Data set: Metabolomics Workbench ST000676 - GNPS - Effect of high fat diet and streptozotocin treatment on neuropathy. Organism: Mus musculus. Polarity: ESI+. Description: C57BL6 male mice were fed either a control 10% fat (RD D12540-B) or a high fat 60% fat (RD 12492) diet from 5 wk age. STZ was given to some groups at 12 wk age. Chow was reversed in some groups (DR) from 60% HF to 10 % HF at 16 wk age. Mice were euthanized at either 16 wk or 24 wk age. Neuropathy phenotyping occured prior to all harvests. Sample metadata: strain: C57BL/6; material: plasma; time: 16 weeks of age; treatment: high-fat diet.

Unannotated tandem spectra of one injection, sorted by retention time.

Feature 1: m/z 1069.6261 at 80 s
544.3387:100 1069.6300:100 568.3384:38 543.3210:3 526.3342:3 542.3179:3

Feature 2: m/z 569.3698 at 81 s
184.0728:100 551.3317:72 185.0756:26 104.1070:24 567.5333:7 105.1105:6 124.9996:5 86.0970:4 166.0616:2 258.1091:2

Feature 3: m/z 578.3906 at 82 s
520.3386:100 578.3917:14 184.0728:12 502.3293:7 104.1069:2

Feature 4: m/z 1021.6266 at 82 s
520.3397:100 1021.6255:63 544.3397:19 496.3383:6 502.3278:2

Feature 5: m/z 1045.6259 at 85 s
520.3377:100 1045.6273:96 544.3373:35 543.3246:3 542.3176:2

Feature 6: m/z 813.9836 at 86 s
542.3213:100 566.3196:41 813.9805:29 483.2420:13 543.3181:10 507.2459:7 567.3207:6 400.3403:6 104.1055:3 590.3211:3 584.3262:3 544.3408:3 520.3635:3 520.3428:3 484.2464:2

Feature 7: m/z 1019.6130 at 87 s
1019.6066:100 542.3218:57 518.3226:23 483.2437:3 459.2467:2 520.3358:2 521.3492:1 1017.6965:1

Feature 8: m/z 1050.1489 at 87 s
1050.1401:100 542.3193:25 1037.6583:25 520.3382:22 1039.6710:21 1038.6495:18 543.3223:9 518.3232:8 521.3398:7 519.3210:3 544.3382:3 546.3478:3 1015.6760:3 558.2896:2 184.0718:2 549.2739:2 992.6547:2 566.3102:1 559.3037:1 496.3411:1 547.3481:1 1016.6462:1 566.3320:1 104.1070:1 548.2701:1 991.6811:1 503.3467:1 1040.6473:1 1014.6827:1 471.2390:1 497.3346:1 524.2693:1 459.2357:1 1040.6802:1 1047.2975:1 1013.6175:1

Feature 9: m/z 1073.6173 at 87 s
1015.6722:100 542.3186:25 1061.6586:20 520.3395:15 1062.6805:9 566.3210:8 546.3579:7 543.3279:7 496.3359:5 544.3380:4 518.3292:4 483.2533:3 1037.6315:3 548.2656:3 558.2822:3 571.3492:3 547.3547:3 572.3649:3 184.0721:2 570.3685:2 571.3637:2

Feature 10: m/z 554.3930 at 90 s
496.3393:100 184.0734:21 554.3925:15 478.3304:9 104.1078:3

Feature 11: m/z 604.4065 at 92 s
546.3553:100 604.4093:19 184.0733:12 528.3452:5

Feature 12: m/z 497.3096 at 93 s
479.3322:100 184.0730:100 185.0759:60 104.1079:28 314.2781:15 105.1112:13 125.0002:12 495.7636:9 86.0981:7 420.2593:7 258.1105:6 313.2733:5 166.0629:5 259.1136:3 87.1007:3 60.0837:2

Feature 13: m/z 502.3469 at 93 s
502.3475:100 443.2759:31 361.2742:17 484.2815:9 485.3486:6 313.2741:3 359.2086:2 330.2776:2 104.1082:2 399.2534:2 441.2572:2 485.2960:1 287.2375:1 161.0188:1 189.1666:1 269.2247:1 291.2300:1 119.0852:1 203.1774:1 459.2509:1 131.0093:1 485.2788:1 89.0609:1 198.0547:1 165.0926:1 175.1477:1

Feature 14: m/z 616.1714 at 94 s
616.1774:100 534.2949:14 518.3228:9 557.1624:9 459.2490:3 475.2134:2 513.1993:2 513.1778:2 496.3410:1 498.1511:1 453.1829:1 557.1964:1 556.2654:1 475.2396:1 614.2208:1 262.0841:1 500.2264:1 203.0098:1 104.1079:1 498.3542:1

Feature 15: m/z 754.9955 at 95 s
518.3208:100 496.3401:72 754.9927:16 459.2483:15 519.3232:10 497.3408:6 184.0733:6 478.3333:3 104.1080:2

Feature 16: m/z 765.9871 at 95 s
518.3223:100 765.9874:26 459.2480:22 519.3248:11 460.2541:2 104.1072:2

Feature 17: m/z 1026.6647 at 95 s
1026.6511:100 1013.6530:40 518.3197:33 1014.6543:11 544.3414:8 496.3345:6 519.3229:5 459.2452:5 1013.7117:4 498.3398:3 991.6370:3 1023.3456:3 1015.6372:3 1014.6854:3 519.3438:2 1015.6687:2 545.3351:2 485.2506:2 992.7025:1 992.6640:1 520.3153:1 104.1081:1 991.6578:1 1014.5900:1 497.3268:1 991.6736:1 496.3554:1 1014.7099:1

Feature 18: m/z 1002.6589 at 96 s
991.6731:100 1002.6594:93 496.3401:22 992.6773:21 518.3207:13 497.3436:2

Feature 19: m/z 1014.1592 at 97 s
518.3226:100 1014.1580:73 519.3253:56 459.2485:23 460.2517:10 1011.4156:4

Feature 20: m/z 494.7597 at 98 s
478.3072:100 184.0720:72 431.1910:63 229.0023:38 313.2717:37 459.3893:36 464.2646:35 104.1125:34 473.2627:18 88.1139:12 86.0950:12 136.9302:10

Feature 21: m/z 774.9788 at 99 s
774.9747:100 534.2928:58 535.2985:54 536.2959:38 518.3214:21 459.2425:12 519.3297:10 104.1065:10 497.3434:7 460.2498:7 476.2252:6 527.3124:6 520.3296:6 496.3398:6 519.3097:6 496.3578:5 475.2121:4 184.0738:4 518.3533:3 477.2218:3 475.2513:2 515.2991:2 496.3148:2 478.3193:2 715.2960:1

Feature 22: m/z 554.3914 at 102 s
496.3405:100 554.3947:14 184.0739:13 478.3300:9 104.1078:3

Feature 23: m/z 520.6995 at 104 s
184.0725:100 461.2541:58 518.3185:32 502.3282:32 496.3401:28 104.1074:24 460.2496:14 459.2476:10 485.2583:8 497.3392:7 124.9998:5 86.0973:4 315.2797:4 503.2389:4 503.3231:4 504.3419:3 146.9819:3 337.2700:3 462.2516:3

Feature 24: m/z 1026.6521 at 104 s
1026.6541:100 1013.6568:51 518.3207:32 544.3347:15 1014.6604:10 523.3582:4 496.3416:2 493.3488:2 522.3588:2 459.2439:2 485.2700:2 545.3446:2 519.3328:2 492.3444:2 522.3390:1 459.2621:1

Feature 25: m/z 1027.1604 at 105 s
1027.1622:100 518.3187:37 1013.6565:37 1014.6591:34 544.3364:15 519.3303:10 532.3379:7 545.3416:6 1015.6514:4 459.2533:3 485.2588:3 560.3122:2 532.3222:2 497.3476:2 496.3346:2 104.1079:1 534.2905:1 523.3724:1 524.3677:1 460.2404:1 459.2364:1 1023.8925:1 1014.7481:1 494.3393:1 485.2861:1 522.3542:1 1023.8745:1 546.3708:1 523.3533:1 561.3074:1

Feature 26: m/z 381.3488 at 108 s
364.3122:100 195.1218:87 196.1245:60 133.0869:19 89.0615:17 102.1292:7 134.0896:7 90.0645:5 340.2043:5 177.1114:4 103.1306:3 178.1189:3 363.1542:3 281.1885:3 299.2024:2

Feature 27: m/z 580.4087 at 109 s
522.3541:100 580.4070:15 184.0729:11 504.3444:9 104.1073:3

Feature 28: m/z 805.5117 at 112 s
544.3358:100 805.5101:54 545.3419:46 485.2646:18 486.2677:7 104.1079:3 341.2709:3 546.3406:2 761.3830:2

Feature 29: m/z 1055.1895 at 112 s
1055.1902:100 544.3353:30 545.3400:30 532.3438:21 1043.7017:18 533.3449:17 522.3581:14 560.3029:14 534.2951:10 1044.7275:10 1044.6981:9 534.3405:9 485.2535:9 1043.7397:8 533.3200:7 523.3626:7 1053.6683:7 546.3427:6 1052.2776:4 486.2607:4 104.1084:4

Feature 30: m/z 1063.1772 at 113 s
1063.1777:100 544.3333:20 522.3500:6 544.3715:5 542.3179:5 104.1067:4 523.3571:4 532.3309:4 542.3318:4 545.3397:4 532.3647:4 1003.5500:3 533.3483:3 573.4013:3 1043.6642:3 1043.6915:3 510.3637:2 1003.4570:2 1045.7444:2 1044.6903:2 1033.6960:2 1005.7057:2 522.3783:2 485.2744:2 1060.2789:2 562.3661:2 560.2996:2 519.3490:1 492.3563:1 483.2447:1 802.5164:1 562.3109:1 547.3476:1 541.3807:1 474.2628:1 1033.5753:1
